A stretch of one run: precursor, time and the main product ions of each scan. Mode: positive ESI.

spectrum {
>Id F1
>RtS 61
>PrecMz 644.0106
#Ion m/z | norm. int.
393.8699 | 9.84
471.0695 | 10.24
477.9947 | 11.02
495.8523 | 18.70
542.0081 | 14.56
558.9936 | 11.02
602.0252 | 46.85
602.1215 | 13.18
617.9581 | 12.01
644.0074 | 100.00
}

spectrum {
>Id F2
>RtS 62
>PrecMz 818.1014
#Ion m/z | norm. int.
197.0784 | 100.00
198.0820 | 16.94
199.0483 | 30.62
199.0989 | 15.71
200.0508 | 15.71
356.9916 | 16.94
424.0413 | 17.75
449.1086 | 21.84
644.0122 | 76.32
661.0111 | 16.94
}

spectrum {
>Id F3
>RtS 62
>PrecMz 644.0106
#Ion m/z | norm. int.
252.9268 | 11.29
388.7421 | 8.06
415.0842 | 7.57
473.1433 | 7.94
518.0232 | 8.56
602.0147 | 32.64
603.1012 | 9.55
604.0602 | 9.92
619.9884 | 10.05
644.0078 | 100.00
}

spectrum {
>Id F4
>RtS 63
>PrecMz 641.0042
#Ion m/z | norm. int.
252.9000 | 19.20
366.7250 | 18.75
433.9696 | 15.62
447.0211 | 17.64
519.9951 | 18.53
559.4153 | 19.42
572.8535 | 21.88
597.1733 | 18.08
601.9694 | 27.22
602.0181 | 100.00
}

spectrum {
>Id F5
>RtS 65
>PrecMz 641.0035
#Ion m/z | norm. int.
381.9940 | 17.75
385.1396 | 18.54
478.9135 | 25.07
513.9576 | 18.80
540.0052 | 17.75
602.0251 | 100.00
603.0302 | 73.39
605.9778 | 17.75
637.9694 | 16.97
639.2581 | 31.08
}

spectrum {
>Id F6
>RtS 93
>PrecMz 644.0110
#Ion m/z | norm. int.
393.9613 | 18.21
445.0659 | 17.05
456.9763 | 17.64
538.0042 | 15.70
542.0064 | 17.83
582.0336 | 46.31
602.0246 | 100.00
603.0330 | 17.25
623.8770 | 19.19
644.0060 | 64.16
}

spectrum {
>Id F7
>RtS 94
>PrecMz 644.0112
#Ion m/z | norm. int.
439.9737 | 16.15
441.5212 | 12.54
463.1883 | 13.79
538.0304 | 13.48
561.9986 | 17.40
582.0234 | 17.87
602.0343 | 48.58
603.0228 | 12.85
641.0022 | 23.51
644.0147 | 100.00
}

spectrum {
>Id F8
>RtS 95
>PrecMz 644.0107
#Ion m/z | norm. int.
129.9586 | 14.92
216.0611 | 16.58
298.0575 | 14.00
330.9878 | 14.18
353.1104 | 14.00
446.4983 | 16.58
538.0444 | 14.55
539.9999 | 21.36
602.0289 | 19.89
644.0098 | 100.00
}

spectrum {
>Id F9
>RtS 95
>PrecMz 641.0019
#Ion m/z | norm. int.
247.0473 | 7.86
300.9906 | 10.25
376.9195 | 8.20
413.9737 | 7.97
540.0267 | 12.65
601.9376 | 8.43
602.0234 | 100.00
603.0216 | 11.85
604.1735 | 7.52
640.9985 | 20.96
}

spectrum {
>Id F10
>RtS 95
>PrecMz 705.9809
#Ion m/z | norm. int.
188.0067 | 15.15
327.0127 | 19.42
475.9373 | 16.89
520.0175 | 14.76
565.8591 | 14.56
582.0192 | 26.61
602.0339 | 62.50
644.0151 | 100.00
685.9734 | 14.56
705.9818 | 58.25
}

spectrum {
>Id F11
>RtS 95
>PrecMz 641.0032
#Ion m/z | norm. int.
436.0159 | 8.11
506.1880 | 11.28
518.0044 | 14.10
540.0131 | 13.39
562.0059 | 19.27
602.0198 | 100.00
602.1715 | 14.33
603.0156 | 14.58
622.0282 | 7.99
623.0381 | 9.17
}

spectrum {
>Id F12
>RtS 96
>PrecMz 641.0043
#Ion m/z | norm. int.
249.0659 | 16.72
364.2115 | 15.71
455.9965 | 21.45
505.0277 | 16.55
520.2759 | 15.54
562.0018 | 15.71
582.0227 | 20.61
602.0253 | 100.00
603.0314 | 46.95
641.0048 | 17.57
}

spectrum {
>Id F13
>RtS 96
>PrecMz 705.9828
#Ion m/z | norm. int.
330.9387 | 15.73
376.2219 | 13.49
492.1207 | 13.49
556.0476 | 13.81
602.0283 | 62.94
631.9583 | 13.65
644.0186 | 100.00
645.0150 | 20.70
685.9625 | 20.07
705.9877 | 40.77
}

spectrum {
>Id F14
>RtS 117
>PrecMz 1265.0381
#Ion m/z | norm. int.
269.1010 | 12.79
456.6944 | 12.79
643.7554 | 18.29
644.0080 | 100.00
646.0153 | 12.25
791.9711 | 10.78
798.6017 | 11.33
889.7215 | 12.61
910.3831 | 11.88
935.9788 | 16.27
}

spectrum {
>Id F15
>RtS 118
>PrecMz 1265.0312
#Ion m/z | norm. int.
236.9893 | 6.97
267.1185 | 7.10
433.0409 | 9.42
484.8453 | 10.71
581.6840 | 8.64
611.1971 | 10.32
644.0094 | 100.00
646.0109 | 6.58
1030.1188 | 7.87
1057.9474 | 7.35
}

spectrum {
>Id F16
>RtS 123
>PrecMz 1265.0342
#Ion m/z | norm. int.
171.1042 | 19.32
361.0170 | 10.38
644.0122 | 100.00
644.8599 | 7.67
645.0164 | 18.53
793.6926 | 14.70
833.8207 | 9.11
928.7499 | 7.99
1064.9056 | 7.99
1089.5869 | 10.71
}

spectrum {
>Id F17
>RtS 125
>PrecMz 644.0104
#Ion m/z | norm. int.
278.9708 | 9.37
410.2457 | 11.96
415.0153 | 10.60
453.9863 | 10.85
570.9507 | 9.86
582.0194 | 21.95
602.0240 | 52.15
603.0223 | 16.89
619.9794 | 13.56
644.0122 | 100.00
}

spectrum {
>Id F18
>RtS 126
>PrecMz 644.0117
#Ion m/z | norm. int.
187.9306 | 16.77
283.0394 | 17.18
284.1787 | 15.54
371.9658 | 15.54
520.0103 | 16.56
582.0237 | 15.95
602.0186 | 100.00
603.0346 | 36.82
622.0219 | 16.36
644.0135 | 48.27
}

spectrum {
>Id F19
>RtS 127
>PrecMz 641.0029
#Ion m/z | norm. int.
287.6814 | 14.01
382.8507 | 12.70
423.0966 | 18.55
478.0143 | 13.83
538.0784 | 12.70
582.0244 | 15.15
583.9882 | 12.50
602.0233 | 100.00
603.0032 | 12.88
622.0271 | 18.18
}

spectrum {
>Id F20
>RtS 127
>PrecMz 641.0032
#Ion m/z | norm. int.
414.8576 | 11.66
518.0073 | 19.38
541.0004 | 10.80
578.1332 | 9.45
582.0211 | 13.26
591.9165 | 12.02
602.0230 | 100.00
603.0195 | 23.19
631.0056 | 12.02
641.0053 | 13.50
}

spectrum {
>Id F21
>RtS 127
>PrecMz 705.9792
#Ion m/z | norm. int.
333.8661 | 14.72
383.9709 | 15.25
427.6846 | 19.15
472.9739 | 14.00
490.0847 | 17.37
602.0180 | 45.39
602.9927 | 14.37
644.0035 | 80.52
645.0149 | 31.37
705.9854 | 100.00
}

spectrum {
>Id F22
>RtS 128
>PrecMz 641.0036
#Ion m/z | norm. int.
291.0850 | 7.41
357.1817 | 7.60
358.0636 | 10.01
422.1926 | 8.66
555.9839 | 10.68
582.1111 | 8.18
602.0290 | 100.00
603.0280 | 26.37
630.9857 | 8.09
640.9983 | 21.18
}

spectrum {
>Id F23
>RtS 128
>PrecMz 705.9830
#Ion m/z | norm. int.
296.0056 | 19.80
352.9592 | 13.59
352.9942 | 29.52
402.7806 | 19.62
602.0224 | 100.00
604.0341 | 13.59
643.9453 | 32.03
644.0117 | 83.11
685.9866 | 32.81
705.9775 | 99.02
}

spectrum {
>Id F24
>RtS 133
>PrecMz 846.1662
#Ion m/z | norm. int.
221.0731 | 18.25
224.0862 | 22.44
225.1411 | 22.81
227.1189 | 25.29
388.8975 | 15.78
622.0095 | 13.31
644.0140 | 100.00
645.0308 | 19.20
721.1183 | 13.88
844.3469 | 21.48
}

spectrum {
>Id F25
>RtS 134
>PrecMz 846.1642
#Ion m/z | norm. int.
185.0277 | 15.78
209.0776 | 22.29
225.0801 | 16.37
225.1484 | 31.96
485.0376 | 20.91
496.8182 | 19.32
553.0251 | 19.32
643.9526 | 23.67
644.0091 | 100.00
645.9552 | 23.47
}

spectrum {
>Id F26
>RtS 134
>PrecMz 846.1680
#Ion m/z | norm. int.
184.9801 | 18.79
225.1488 | 25.05
227.1240 | 31.47
375.0760 | 16.31
438.9061 | 19.78
445.0834 | 15.82
516.0312 | 18.62
644.0074 | 100.00
644.0640 | 22.40
645.0140 | 27.51
}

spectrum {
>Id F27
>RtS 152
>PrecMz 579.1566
#Ion m/z | norm. int.
179.0307 | 13.32
301.0781 | 100.00
301.1442 | 11.14
303.1158 | 12.90
317.0238 | 11.82
318.1839 | 12.77
397.0480 | 13.32
399.9467 | 14.14
454.0963 | 11.68
462.1640 | 11.82
}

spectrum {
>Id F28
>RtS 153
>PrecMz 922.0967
#Ion m/z | norm. int.
295.0736 | 7.24
301.0719 | 100.00
302.0706 | 20.20
303.0705 | 7.11
431.0532 | 3.98
547.4395 | 3.89
582.9621 | 3.93
669.0549 | 4.56
675.9670 | 4.74
677.5405 | 3.89
}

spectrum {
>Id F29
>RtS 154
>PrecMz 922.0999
#Ion m/z | norm. int.
301.0312 | 9.45
301.0714 | 100.00
302.0757 | 13.11
303.0655 | 8.34
521.4344 | 8.34
554.5056 | 8.50
555.2361 | 8.02
580.6149 | 8.73
612.1173 | 7.94
713.9896 | 7.78
}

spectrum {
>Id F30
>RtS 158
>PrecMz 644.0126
#Ion m/z | norm. int.
205.0332 | 22.92
214.0692 | 16.44
246.9865 | 14.45
247.1203 | 15.78
383.0694 | 21.92
542.0059 | 13.62
602.0223 | 100.00
604.0461 | 13.78
639.9847 | 34.72
644.0168 | 45.19
}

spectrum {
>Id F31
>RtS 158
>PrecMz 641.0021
#Ion m/z | norm. int.
299.1432 | 11.96
301.0303 | 9.52
321.0245 | 10.41
455.0701 | 8.20
478.0333 | 8.86
566.1641 | 9.75
602.0211 | 100.00
603.0258 | 12.07
631.0022 | 11.41
641.0005 | 14.17
}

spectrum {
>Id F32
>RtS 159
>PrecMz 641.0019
#Ion m/z | norm. int.
100.9732 | 17.02
227.1019 | 18.07
286.8382 | 19.30
304.0966 | 16.66
346.8849 | 14.04
383.0652 | 15.09
415.9291 | 17.19
456.1225 | 14.56
527.6004 | 16.85
602.0134 | 100.00
}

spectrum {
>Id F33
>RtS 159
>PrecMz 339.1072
#Ion m/z | norm. int.
115.0605 | 9.38
119.0562 | 9.27
119.0829 | 10.99
131.0517 | 10.78
147.0424 | 100.00
148.0464 | 35.45
151.1451 | 11.74
197.0791 | 9.05
256.2621 | 16.16
283.0595 | 10.56
}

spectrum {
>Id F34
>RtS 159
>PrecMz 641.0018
#Ion m/z | norm. int.
147.0381 | 8.75
218.9722 | 12.23
251.0641 | 9.11
293.0671 | 13.79
326.0674 | 11.39
339.0137 | 9.11
389.1257 | 9.59
540.0120 | 16.19
584.1133 | 9.23
602.0226 | 100.00
}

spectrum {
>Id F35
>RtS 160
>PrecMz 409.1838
#Ion m/z | norm. int.
181.1173 | 16.33
203.0537 | 55.32
212.1241 | 14.76
225.0830 | 17.32
229.1166 | 71.83
230.1185 | 19.29
231.1483 | 19.29
247.1323 | 14.56
249.1310 | 15.75
409.1794 | 100.00
}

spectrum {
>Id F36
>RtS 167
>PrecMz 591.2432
#Ion m/z | norm. int.
121.0723 | 11.87
187.0443 | 8.92
205.0525 | 10.04
282.1122 | 8.42
307.1170 | 100.00
308.1207 | 14.40
383.0722 | 8.83
410.9648 | 11.05
495.1340 | 9.84
496.1112 | 9.94
}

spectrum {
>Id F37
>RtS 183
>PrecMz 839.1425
#Ion m/z | norm. int.
175.0205 | 9.63
218.1153 | 100.00
219.1174 | 27.47
269.1870 | 10.72
301.0224 | 13.23
357.0540 | 13.02
409.6583 | 11.82
416.1018 | 12.81
567.1377 | 9.52
644.0301 | 9.63
}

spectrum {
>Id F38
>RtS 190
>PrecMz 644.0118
#Ion m/z | norm. int.
193.9697 | 18.31
360.9997 | 17.96
367.0935 | 17.59
393.9653 | 17.96
456.0932 | 17.96
582.0287 | 31.05
602.0158 | 100.00
602.0751 | 17.77
638.9628 | 18.31
639.9697 | 23.88
}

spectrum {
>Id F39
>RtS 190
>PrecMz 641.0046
#Ion m/z | norm. int.
116.0705 | 22.42
241.0784 | 16.47
293.0919 | 21.63
303.1358 | 16.08
363.1447 | 16.47
373.1019 | 16.87
373.1682 | 16.47
515.0699 | 16.66
600.9803 | 16.66
602.0166 | 100.00
}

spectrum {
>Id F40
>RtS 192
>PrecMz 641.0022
#Ion m/z | norm. int.
206.1245 | 14.07
285.0681 | 13.39
306.0551 | 12.84
317.0284 | 12.57
325.1694 | 16.94
358.9883 | 14.07
366.0314 | 19.53
602.0247 | 100.00
603.0324 | 29.52
640.9965 | 18.16
}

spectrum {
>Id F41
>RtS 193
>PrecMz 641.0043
#Ion m/z | norm. int.
154.0248 | 11.08
270.1508 | 10.84
327.9941 | 12.67
411.1074 | 11.57
455.9973 | 10.72
551.6053 | 13.40
602.0184 | 100.00
603.0412 | 20.58
623.1448 | 10.72
640.9999 | 34.23
}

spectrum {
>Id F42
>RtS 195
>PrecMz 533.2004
#Ion m/z | norm. int.
133.1010 | 14.86
135.1115 | 14.72
137.0585 | 15.70
175.1090 | 15.28
205.0457 | 13.61
215.1056 | 15.28
219.0864 | 14.17
243.1468 | 13.20
484.1391 | 12.63
533.2006 | 100.00
}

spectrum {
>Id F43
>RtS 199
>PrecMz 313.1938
#Ion m/z | norm. int.
99.0420 | 17.60
105.0312 | 20.50
137.0582 | 100.00
143.0822 | 22.99
149.0646 | 34.99
151.1096 | 19.87
167.9953 | 23.61
168.1049 | 18.02
249.0909 | 30.64
291.1502 | 20.08
}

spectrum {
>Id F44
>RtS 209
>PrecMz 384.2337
#Ion m/z | norm. int.
156.1361 | 17.20
178.0950 | 5.69
178.1192 | 22.17
179.1099 | 6.24
183.1482 | 39.79
184.1534 | 13.99
205.1300 | 100.00
206.1269 | 5.87
242.0358 | 5.57
284.0507 | 7.39
}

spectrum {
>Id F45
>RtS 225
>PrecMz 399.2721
#Ion m/z | norm. int.
115.9579 | 20.20
147.0568 | 20.89
149.0823 | 17.82
164.0714 | 20.37
195.0497 | 16.47
207.1097 | 16.81
211.1348 | 16.47
219.1747 | 15.62
277.9646 | 15.62
337.2706 | 100.00
}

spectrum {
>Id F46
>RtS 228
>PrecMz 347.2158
#Ion m/z | norm. int.
95.0837 | 17.88
123.0789 | 21.52
126.0878 | 10.41
155.1037 | 8.79
200.1277 | 100.00
201.1116 | 17.68
203.0742 | 12.22
223.1054 | 8.18
247.1314 | 8.59
285.1911 | 11.92
}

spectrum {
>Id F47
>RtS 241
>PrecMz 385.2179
#Ion m/z | norm. int.
113.0685 | 16.61
132.0412 | 13.71
159.0777 | 13.71
173.1085 | 13.55
175.0810 | 19.84
223.0614 | 16.93
229.2029 | 15.97
257.1950 | 14.04
341.2013 | 13.87
385.2205 | 100.00
}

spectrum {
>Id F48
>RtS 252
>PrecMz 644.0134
#Ion m/z | norm. int.
133.0861 | 17.00
247.9697 | 18.55
279.0996 | 16.66
381.1050 | 19.59
487.1311 | 17.19
487.3952 | 18.90
541.0164 | 23.54
602.0181 | 62.21
602.0783 | 18.04
644.0116 | 100.00
}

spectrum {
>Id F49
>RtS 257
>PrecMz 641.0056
#Ion m/z | norm. int.
147.0415 | 100.00
148.0479 | 29.42
287.0553 | 22.24
370.2127 | 20.78
398.1624 | 20.03
437.5353 | 22.79
517.9865 | 22.97
601.9653 | 22.61
602.0126 | 65.23
614.0692 | 18.20
}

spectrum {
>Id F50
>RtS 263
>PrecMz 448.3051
#Ion m/z | norm. int.
110.0620 | 9.77
151.0821 | 10.99
157.0975 | 9.10
175.0736 | 10.05
217.0514 | 9.29
225.1555 | 10.71
229.0852 | 9.29
330.9886 | 9.77
345.2201 | 9.86
448.3056 | 100.00
}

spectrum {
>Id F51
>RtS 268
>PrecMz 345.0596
#Ion m/z | norm. int.
154.1286 | 18.41
241.0103 | 17.40
285.0450 | 20.43
312.0258 | 24.49
313.0298 | 64.36
314.0299 | 18.24
315.0069 | 43.41
329.1744 | 19.76
330.0369 | 100.00
345.0613 | 84.13
}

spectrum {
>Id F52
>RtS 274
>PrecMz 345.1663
#Ion m/z | norm. int.
97.1037 | 15.65
115.9530 | 19.82
156.0903 | 15.50
157.0953 | 13.71
160.9927 | 15.20
167.0313 | 21.01
217.0900 | 100.00
226.0326 | 15.50
243.1063 | 41.58
245.1158 | 14.60
}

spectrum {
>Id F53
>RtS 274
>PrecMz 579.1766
#Ion m/z | norm. int.
97.1015 | 19.89
117.0911 | 19.89
124.0810 | 20.08
133.0864 | 100.00
177.1180 | 60.79
185.0074 | 18.95
316.1190 | 21.40
364.0737 | 20.64
375.1970 | 30.49
535.6096 | 22.91
}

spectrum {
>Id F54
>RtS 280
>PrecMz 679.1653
#Ion m/z | norm. int.
133.0866 | 10.43
146.9458 | 6.92
147.0422 | 100.00
148.0487 | 7.89
177.1110 | 9.70
212.1787 | 6.73
243.0657 | 6.67
287.0563 | 30.32
307.1174 | 5.94
433.1976 | 6.85
}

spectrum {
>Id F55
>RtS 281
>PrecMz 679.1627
#Ion m/z | norm. int.
147.0436 | 100.00
148.0463 | 20.67
205.0977 | 12.26
210.0766 | 9.19
253.0819 | 9.81
287.0548 | 19.26
308.8025 | 9.37
389.0439 | 9.28
431.2008 | 10.60
460.2614 | 9.99
}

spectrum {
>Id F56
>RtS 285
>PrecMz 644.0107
#Ion m/z | norm. int.
116.0549 | 17.66
124.0799 | 22.13
147.0504 | 21.44
149.1001 | 19.56
174.1067 | 25.73
328.1250 | 16.98
373.1443 | 22.81
423.4644 | 17.15
433.2060 | 17.83
602.0217 | 100.00
}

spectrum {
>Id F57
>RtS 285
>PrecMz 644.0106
#Ion m/z | norm. int.
143.1001 | 64.59
177.1108 | 51.86
191.0676 | 46.06
485.3122 | 47.62
485.3406 | 62.47
512.1359 | 73.59
540.1361 | 50.30
549.0043 | 57.19
582.0206 | 83.64
602.0276 | 100.00
}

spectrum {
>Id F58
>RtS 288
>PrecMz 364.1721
#Ion m/z | norm. int.
108.0834 | 15.84
109.0850 | 15.84
133.0827 | 23.13
138.0361 | 14.76
162.1247 | 22.95
164.1340 | 15.30
244.1361 | 19.31
257.1916 | 15.48
301.0853 | 16.94
304.1530 | 100.00
}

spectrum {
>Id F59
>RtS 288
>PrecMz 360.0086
#Ion m/z | norm. int.
105.0746 | 9.42
107.0830 | 7.76
133.0858 | 8.77
160.0936 | 8.22
160.1157 | 10.06
161.9304 | 10.44
162.1262 | 100.00
164.1189 | 10.34
328.1827 | 9.33
358.2818 | 9.42
}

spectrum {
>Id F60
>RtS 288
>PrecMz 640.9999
#Ion m/z | norm. int.
277.1488 | 18.49
343.1524 | 17.72
365.1844 | 19.85
377.1907 | 16.96
391.0636 | 16.76
478.7631 | 17.35
582.0316 | 18.30
582.2979 | 17.72
602.0217 | 100.00
603.0301 | 22.55
}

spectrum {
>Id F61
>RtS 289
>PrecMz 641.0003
#Ion m/z | norm. int.
204.1058 | 14.40
205.1248 | 12.57
329.6534 | 13.28
355.1524 | 14.55
385.0975 | 12.15
408.1221 | 13.13
438.9553 | 12.15
602.0286 | 100.00
603.0235 | 13.28
630.7051 | 12.57
}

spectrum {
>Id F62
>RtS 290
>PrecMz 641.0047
#Ion m/z | norm. int.
325.2042 | 17.13
348.1327 | 20.21
417.0825 | 20.40
453.2560 | 15.48
481.2994 | 18.40
515.2293 | 18.76
549.1799 | 17.48
579.2544 | 23.32
602.0143 | 100.00
603.0405 | 15.66
}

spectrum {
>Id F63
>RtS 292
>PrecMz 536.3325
#Ion m/z | norm. int.
105.1098 | 9.42
107.0848 | 10.94
125.0285 | 9.42
130.0759 | 8.66
179.1472 | 10.66
184.0728 | 100.00
185.0791 | 14.56
203.1064 | 9.33
213.0443 | 10.08
481.2189 | 8.94
}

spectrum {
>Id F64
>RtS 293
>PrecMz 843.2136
#Ion m/z | norm. int.
119.0489 | 25.42
147.0403 | 100.00
148.0431 | 17.93
313.0467 | 11.99
378.1667 | 11.66
412.1403 | 9.79
584.6954 | 12.87
665.0048 | 10.56
675.1930 | 15.62
765.3721 | 10.01
}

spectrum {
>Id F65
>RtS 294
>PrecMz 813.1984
#Ion m/z | norm. int.
119.0487 | 14.03
147.0425 | 100.00
148.0448 | 16.78
195.1062 | 11.04
263.1371 | 10.11
339.0821 | 11.38
499.1664 | 11.72
629.8140 | 13.22
679.5781 | 10.58
711.9196 | 11.84
}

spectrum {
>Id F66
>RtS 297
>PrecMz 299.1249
#Ion m/z | norm. int.
105.0654 | 8.70
109.1015 | 20.21
140.1147 | 9.96
141.0421 | 6.38
198.0443 | 10.06
207.0671 | 7.25
215.1104 | 6.29
240.2300 | 100.00
248.1494 | 6.57
297.2198 | 7.83
}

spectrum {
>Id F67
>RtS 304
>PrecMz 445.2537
#Ion m/z | norm. int.
105.0722 | 39.50
165.0887 | 17.04
173.1196 | 17.98
179.9771 | 19.47
185.0941 | 16.10
188.1443 | 100.00
201.0750 | 17.60
216.0700 | 16.10
223.0097 | 15.92
443.3338 | 16.86
}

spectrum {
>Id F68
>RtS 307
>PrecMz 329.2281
#Ion m/z | norm. int.
119.0469 | 7.56
121.0636 | 7.73
138.0570 | 6.38
141.0750 | 6.84
175.0648 | 7.56
254.1441 | 7.92
269.1074 | 7.56
279.1154 | 7.73
313.3070 | 8.28
329.2259 | 100.00
}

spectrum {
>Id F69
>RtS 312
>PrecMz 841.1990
#Ion m/z | norm. int.
147.0437 | 100.00
184.0738 | 10.42
237.0529 | 11.33
304.0219 | 9.82
389.1149 | 12.15
450.2154 | 10.42
463.1448 | 9.01
465.3838 | 8.61
492.2303 | 10.73
692.6760 | 10.73
}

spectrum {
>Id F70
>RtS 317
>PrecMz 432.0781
#Ion m/z | norm. int.
147.0424 | 100.00
161.1367 | 16.82
165.1588 | 18.21
225.1648 | 23.30
343.0065 | 43.07
359.1731 | 16.52
361.0253 | 33.18
362.0241 | 18.98
379.0420 | 23.30
403.3192 | 16.66
}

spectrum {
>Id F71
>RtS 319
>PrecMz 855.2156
#Ion m/z | norm. int.
147.0412 | 100.00
147.0851 | 7.46
148.0448 | 13.94
177.0536 | 15.37
178.0585 | 4.68
317.0685 | 4.31
341.1490 | 3.80
409.1722 | 4.55
539.1464 | 4.14
847.1704 | 3.67
}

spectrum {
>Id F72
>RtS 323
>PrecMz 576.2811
#Ion m/z | norm. int.
105.0692 | 20.97
144.0793 | 18.46
156.0968 | 16.27
214.1622 | 20.30
219.0199 | 16.77
337.1966 | 18.63
373.0170 | 14.77
456.2417 | 33.54
516.2502 | 100.00
576.2783 | 29.20
}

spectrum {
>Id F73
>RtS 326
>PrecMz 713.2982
#Ion m/z | norm. int.
211.1482 | 42.43
212.1519 | 11.85
271.1606 | 16.89
323.1590 | 11.75
501.2015 | 12.52
533.2445 | 12.82
593.2568 | 29.32
653.2850 | 48.83
654.2703 | 30.79
713.2980 | 100.00
}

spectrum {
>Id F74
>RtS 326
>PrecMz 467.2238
#Ion m/z | norm. int.
147.1130 | 11.41
148.1174 | 9.30
152.9857 | 11.18
231.1367 | 10.35
251.0817 | 12.35
338.2931 | 11.29
409.1299 | 10.12
427.3027 | 13.53
430.3436 | 10.00
467.2220 | 100.00
}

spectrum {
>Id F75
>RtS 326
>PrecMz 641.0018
#Ion m/z | norm. int.
145.1000 | 42.41
269.1506 | 42.41
302.0853 | 41.48
489.0888 | 47.46
515.2549 | 55.76
518.0041 | 48.39
540.0007 | 44.70
587.6509 | 42.85
602.0285 | 100.00
638.2441 | 56.20
}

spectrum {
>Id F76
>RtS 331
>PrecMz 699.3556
#Ion m/z | norm. int.
151.1455 | 14.50
226.0773 | 12.71
317.0769 | 11.43
401.6573 | 14.12
501.2638 | 11.04
537.3056 | 15.53
550.9180 | 11.30
555.4120 | 11.43
696.3436 | 11.55
699.3538 | 100.00
}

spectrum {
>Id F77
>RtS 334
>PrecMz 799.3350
#Ion m/z | norm. int.
147.0425 | 19.06
237.1620 | 31.69
297.1821 | 13.21
357.2028 | 10.99
559.2479 | 8.28
679.2895 | 27.83
680.2937 | 17.27
739.3137 | 54.83
740.3189 | 22.13
799.3378 | 100.00
}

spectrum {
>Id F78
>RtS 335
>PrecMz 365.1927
#Ion m/z | norm. int.
145.0461 | 14.20
163.1132 | 11.33
180.9307 | 19.01
184.9766 | 11.98
185.1370 | 11.59
197.1779 | 15.49
261.0276 | 12.24
299.1195 | 10.68
307.1599 | 10.81
365.1942 | 100.00
}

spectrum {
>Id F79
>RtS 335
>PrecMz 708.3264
#Ion m/z | norm. int.
149.0589 | 17.14
266.1865 | 32.69
267.1991 | 10.16
326.2035 | 9.20
337.1011 | 19.49
468.2418 | 10.60
588.2798 | 21.72
648.3001 | 52.29
649.3068 | 13.21
708.3171 | 100.00
}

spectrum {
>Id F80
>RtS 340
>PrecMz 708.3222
#Ion m/z | norm. int.
266.1878 | 28.64
337.1019 | 25.27
348.1976 | 19.36
528.2547 | 38.55
563.4998 | 21.59
588.2788 | 32.32
648.2568 | 18.73
648.2974 | 26.39
649.2961 | 19.52
708.3238 | 100.00
}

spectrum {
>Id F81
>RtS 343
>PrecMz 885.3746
#Ion m/z | norm. int.
325.2763 | 15.88
338.2807 | 8.42
409.2524 | 7.29
643.9941 | 7.79
705.3283 | 9.55
765.3378 | 19.09
766.3251 | 7.06
825.3595 | 36.45
826.3470 | 17.80
885.3730 | 100.00
}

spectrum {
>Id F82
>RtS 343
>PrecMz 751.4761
#Ion m/z | norm. int.
129.0646 | 39.04
147.0743 | 60.40
165.0910 | 43.58
408.3073 | 11.77
425.3352 | 100.00
426.3397 | 10.56
437.3362 | 35.94
438.3387 | 12.77
589.4142 | 34.79
590.4191 | 12.81
}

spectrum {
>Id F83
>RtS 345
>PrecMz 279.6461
#Ion m/z | norm. int.
124.9984 | 17.50
135.1185 | 20.53
147.0407 | 26.56
149.1298 | 16.37
181.0259 | 21.53
184.0717 | 80.71
198.9659 | 31.49
240.0963 | 100.00
241.0968 | 23.80
277.2132 | 15.99
}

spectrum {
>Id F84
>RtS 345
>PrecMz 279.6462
#Ion m/z | norm. int.
112.9935 | 34.52
124.9957 | 23.18
165.0537 | 15.03
166.0615 | 15.80
172.9564 | 16.43
180.9565 | 14.90
181.0272 | 20.25
184.0750 | 100.00
240.1015 | 79.10
241.1112 | 24.46
}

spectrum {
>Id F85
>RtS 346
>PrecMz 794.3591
#Ion m/z | norm. int.
292.2041 | 14.89
352.2269 | 15.32
539.9956 | 11.29
554.2753 | 11.90
614.2601 | 8.36
674.3090 | 20.92
675.3185 | 8.54
734.3380 | 39.60
735.3395 | 15.26
794.3608 | 100.00
}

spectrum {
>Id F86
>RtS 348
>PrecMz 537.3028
#Ion m/z | norm. int.
124.1242 | 4.46
125.0580 | 4.71
163.0324 | 4.67
233.0236 | 4.24
299.1304 | 7.16
331.1222 | 5.07
376.2572 | 4.98
455.1813 | 7.12
488.3297 | 4.46
537.2999 | 100.00
}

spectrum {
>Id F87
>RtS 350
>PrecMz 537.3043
#Ion m/z | norm. int.
104.1106 | 36.28
158.9962 | 16.53
184.0776 | 27.76
203.0542 | 15.22
319.1964 | 16.96
337.2051 | 12.52
455.2048 | 19.98
473.1965 | 15.44
502.3267 | 24.95
537.2971 | 100.00
}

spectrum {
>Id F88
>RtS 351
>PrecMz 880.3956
#Ion m/z | norm. int.
184.0724 | 5.96
196.1136 | 4.66
318.2187 | 5.14
334.1033 | 3.93
378.2292 | 4.63
700.3441 | 5.38
760.3547 | 6.29
820.3740 | 14.43
821.3726 | 6.87
880.3981 | 100.00
}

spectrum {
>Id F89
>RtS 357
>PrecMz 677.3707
#Ion m/z | norm. int.
109.0987 | 8.34
326.1884 | 7.07
402.1877 | 7.23
403.3408 | 7.78
420.1779 | 7.23
485.1405 | 7.62
527.2078 | 9.69
577.3329 | 11.44
577.5171 | 8.50
677.3733 | 100.00
}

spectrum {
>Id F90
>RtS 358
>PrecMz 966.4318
#Ion m/z | norm. int.
333.1684 | 5.00
344.2552 | 5.50
404.2607 | 10.39
465.2932 | 4.69
732.8586 | 4.62
847.3903 | 5.54
906.4192 | 23.05
907.4169 | 8.54
951.0758 | 5.43
966.4287 | 100.00
}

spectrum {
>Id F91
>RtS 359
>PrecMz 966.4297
#Ion m/z | norm. int.
301.1946 | 5.03
345.2357 | 6.21
404.2581 | 6.52
433.2377 | 6.07
564.4963 | 6.25
613.2251 | 5.62
846.3740 | 11.19
906.3982 | 27.15
907.4101 | 9.92
966.4241 | 100.00
}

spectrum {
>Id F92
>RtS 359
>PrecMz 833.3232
#Ion m/z | norm. int.
209.1345 | 16.14
236.0977 | 14.97
269.1527 | 22.09
272.1118 | 14.10
393.2769 | 15.70
651.2516 | 15.41
663.4514 | 17.88
773.3079 | 53.76
774.3301 | 14.83
833.3216 | 100.00
}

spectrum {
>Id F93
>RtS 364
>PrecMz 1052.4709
#Ion m/z | norm. int.
117.0699 | 7.35
147.0407 | 5.68
173.0908 | 5.57
213.1629 | 5.57
332.9373 | 5.63
622.0418 | 8.41
992.4510 | 7.41
1026.5438 | 5.91
1050.4645 | 5.68
1052.4633 | 100.00
}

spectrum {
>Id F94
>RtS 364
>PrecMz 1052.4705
#Ion m/z | norm. int.
129.0701 | 5.10
535.2387 | 5.02
591.9224 | 5.06
592.2269 | 4.93
611.3452 | 5.90
622.0248 | 6.15
970.2151 | 6.35
992.4448 | 7.98
993.4512 | 6.15
1052.4675 | 100.00
}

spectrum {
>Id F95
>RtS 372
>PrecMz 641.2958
#Ion m/z | norm. int.
163.1523 | 4.64
507.2356 | 8.94
561.2310 | 7.74
567.2761 | 6.88
581.2689 | 13.07
582.2794 | 8.97
594.2468 | 5.49
595.2471 | 7.00
639.2482 | 8.01
641.2977 | 100.00
}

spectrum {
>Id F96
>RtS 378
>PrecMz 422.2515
#Ion m/z | norm. int.
154.9874 | 10.42
175.1492 | 13.29
250.1039 | 62.30
251.0845 | 16.27
310.1254 | 30.25
362.1118 | 9.82
362.2274 | 70.85
363.2321 | 28.27
365.1357 | 12.30
422.2504 | 100.00
}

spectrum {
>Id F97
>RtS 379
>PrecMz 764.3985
#Ion m/z | norm. int.
362.2264 | 10.61
365.1310 | 9.19
381.2208 | 3.59
421.2318 | 4.43
422.2479 | 100.00
423.2546 | 19.98
}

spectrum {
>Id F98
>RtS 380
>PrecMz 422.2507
#Ion m/z | norm. int.
119.0868 | 22.51
156.9875 | 18.05
168.1126 | 21.70
174.1401 | 17.44
177.0901 | 22.11
203.0647 | 23.33
250.1062 | 45.85
362.2306 | 72.80
379.2037 | 18.86
422.2488 | 100.00
}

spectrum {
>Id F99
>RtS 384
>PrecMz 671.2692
#Ion m/z | norm. int.
191.1351 | 32.54
547.2363 | 33.06
583.2629 | 41.41
593.2288 | 89.26
621.2330 | 56.74
623.0241 | 23.68
651.5768 | 25.90
653.2575 | 50.44
654.2567 | 57.08
671.2734 | 100.00
}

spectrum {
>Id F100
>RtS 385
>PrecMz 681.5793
#Ion m/z | norm. int.
115.0872 | 100.00
231.1702 | 45.57
278.2149 | 66.22
296.2212 | 44.28
365.2408 | 50.00
367.2982 | 51.42
368.2842 | 43.57
385.3095 | 95.82
434.2661 | 51.85
466.2907 | 40.31
}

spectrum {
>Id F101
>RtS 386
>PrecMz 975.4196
#Ion m/z | norm. int.
112.0467 | 6.79
335.0534 | 7.98
414.2595 | 11.84
577.5281 | 7.10
855.3740 | 13.27
856.3828 | 7.85
915.4003 | 14.71
916.2462 | 7.79
916.3902 | 11.59
975.4266 | 100.00
}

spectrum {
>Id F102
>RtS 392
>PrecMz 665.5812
#Ion m/z | norm. int.
109.0296 | 4.73
115.0849 | 20.69
184.0728 | 100.00
185.0756 | 6.29
351.3016 | 13.88
365.3208 | 4.47
369.3117 | 9.41
622.0331 | 49.34
623.0295 | 9.11
663.4453 | 6.10
}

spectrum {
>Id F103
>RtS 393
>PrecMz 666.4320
#Ion m/z | norm. int.
115.0848 | 26.17
184.0725 | 100.00
185.0771 | 11.17
253.1175 | 5.20
333.2868 | 8.72
351.2954 | 9.15
352.2772 | 4.53
369.3121 | 5.11
540.0077 | 4.78
622.0315 | 53.96
}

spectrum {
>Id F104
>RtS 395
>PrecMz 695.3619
#Ion m/z | norm. int.
115.0867 | 29.79
184.0741 | 31.49
212.1205 | 12.41
249.0865 | 12.73
349.2318 | 18.44
380.2563 | 11.98
523.4656 | 15.86
692.4192 | 10.68
692.4950 | 11.11
695.3591 | 100.00
}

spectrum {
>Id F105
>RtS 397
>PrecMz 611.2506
#Ion m/z | norm. int.
517.2307 | 41.70
535.2314 | 24.38
539.2672 | 31.91
549.2603 | 18.87
550.2626 | 31.05
567.2578 | 100.00
568.2690 | 35.84
592.2698 | 40.75
609.2228 | 19.47
609.2814 | 34.64
}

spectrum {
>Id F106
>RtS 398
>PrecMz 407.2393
#Ion m/z | norm. int.
105.0798 | 10.33
121.1031 | 8.25
167.1047 | 36.35
195.1003 | 13.77
214.1147 | 10.49
229.0781 | 10.01
235.1023 | 11.21
295.1170 | 20.25
347.2149 | 27.05
407.2371 | 100.00
}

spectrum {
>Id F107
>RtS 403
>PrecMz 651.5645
#Ion m/z | norm. int.
98.0614 | 15.30
115.0852 | 100.00
116.0870 | 17.79
237.2175 | 22.89
351.2961 | 70.41
352.2752 | 20.40
369.3030 | 34.08
595.1736 | 30.71
608.2744 | 16.54
651.5683 | 31.59
}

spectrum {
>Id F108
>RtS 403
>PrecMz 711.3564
#Ion m/z | norm. int.
155.0686 | 10.62
173.1332 | 12.93
184.0711 | 14.23
189.1310 | 12.18
199.0984 | 11.03
217.1196 | 89.40
235.1277 | 17.61
295.1540 | 27.66
539.2090 | 13.00
711.3525 | 100.00
}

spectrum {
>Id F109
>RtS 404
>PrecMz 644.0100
#Ion m/z | norm. int.
198.1217 | 44.07
319.2511 | 44.75
482.3330 | 77.29
483.3402 | 55.96
591.2376 | 64.36
605.2313 | 58.06
623.2388 | 56.64
641.2526 | 100.00
642.2585 | 67.14
644.0062 | 59.42
}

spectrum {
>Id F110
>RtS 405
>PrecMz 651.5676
#Ion m/z | norm. int.
115.0841 | 42.99
237.2210 | 11.74
351.3008 | 12.15
369.3087 | 27.83
575.2273 | 10.92
595.1683 | 100.00
596.1864 | 11.79
626.1504 | 10.25
627.1976 | 10.92
649.4543 | 16.04
}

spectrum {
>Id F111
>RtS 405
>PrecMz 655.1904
#Ion m/z | norm. int.
115.0843 | 13.46
508.1167 | 11.25
595.1706 | 100.00
595.2485 | 11.21
596.1650 | 20.90
597.1671 | 51.66
598.1688 | 27.66
599.1702 | 12.92
626.1525 | 15.98
655.1905 | 14.72
}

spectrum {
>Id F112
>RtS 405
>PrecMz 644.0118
#Ion m/z | norm. int.
482.3369 | 54.49
518.1997 | 30.00
551.2134 | 34.89
582.2264 | 24.90
591.2143 | 31.23
605.2170 | 30.20
622.2477 | 36.13
641.2632 | 100.00
642.2485 | 40.21
642.5064 | 29.59
}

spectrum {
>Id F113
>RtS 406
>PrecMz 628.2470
#Ion m/z | norm. int.
467.1970 | 41.67
505.2237 | 37.16
540.2244 | 100.00
547.2339 | 71.04
548.2414 | 42.50
565.2556 | 66.11
567.2207 | 38.60
608.2620 | 45.80
625.0313 | 41.06
625.2637 | 68.99
}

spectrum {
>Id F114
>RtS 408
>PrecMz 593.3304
#Ion m/z | norm. int.
181.1225 | 5.16
199.1173 | 6.34
279.2243 | 5.63
331.1799 | 5.63
359.1017 | 6.69
398.3244 | 5.28
410.2649 | 5.16
533.2991 | 5.81
558.3981 | 5.46
593.3314 | 100.00
}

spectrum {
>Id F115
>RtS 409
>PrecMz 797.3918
#Ion m/z | norm. int.
131.0820 | 22.58
225.1262 | 16.72
243.1375 | 50.88
244.1309 | 21.74
261.1429 | 19.24
303.1562 | 29.15
625.2548 | 16.60
737.3779 | 24.73
795.5787 | 26.42
797.3911 | 100.00
}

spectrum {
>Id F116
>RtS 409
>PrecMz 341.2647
#Ion m/z | norm. int.
133.1008 | 9.61
147.0743 | 7.99
152.0810 | 8.97
165.0661 | 7.67
191.1415 | 32.30
192.1455 | 19.98
227.1047 | 14.37
231.1071 | 8.21
321.1178 | 9.29
341.2650 | 100.00
}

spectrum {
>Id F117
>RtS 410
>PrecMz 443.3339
#Ion m/z | norm. int.
107.0837 | 11.35
123.1147 | 13.64
165.0883 | 100.00
179.0937 | 8.28
181.1212 | 37.60
283.2627 | 10.01
297.2007 | 17.18
325.2316 | 13.71
340.3115 | 10.72
443.3311 | 93.80
}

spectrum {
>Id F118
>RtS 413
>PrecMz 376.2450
#Ion m/z | norm. int.
107.0828 | 5.74
133.0986 | 5.52
136.1046 | 7.42
137.0955 | 5.68
143.0813 | 6.27
164.1086 | 10.61
204.0984 | 8.82
264.1176 | 22.24
316.2247 | 25.00
376.2436 | 100.00
}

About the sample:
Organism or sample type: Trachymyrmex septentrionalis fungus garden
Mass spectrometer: maXis
Study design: Fungus garden extracts from Trachymyrmex septentrionalis ant colonies were profiled by LC-MS/MS to test an ion identity networking workflow. The design is observational across colonies, with methanol blanks and a standard mix.
Latitude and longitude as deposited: 34.92 N, 79.35 W
Material: fungus garden
Method: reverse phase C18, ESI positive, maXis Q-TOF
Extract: dichloromethane-methanol 2:1
Study: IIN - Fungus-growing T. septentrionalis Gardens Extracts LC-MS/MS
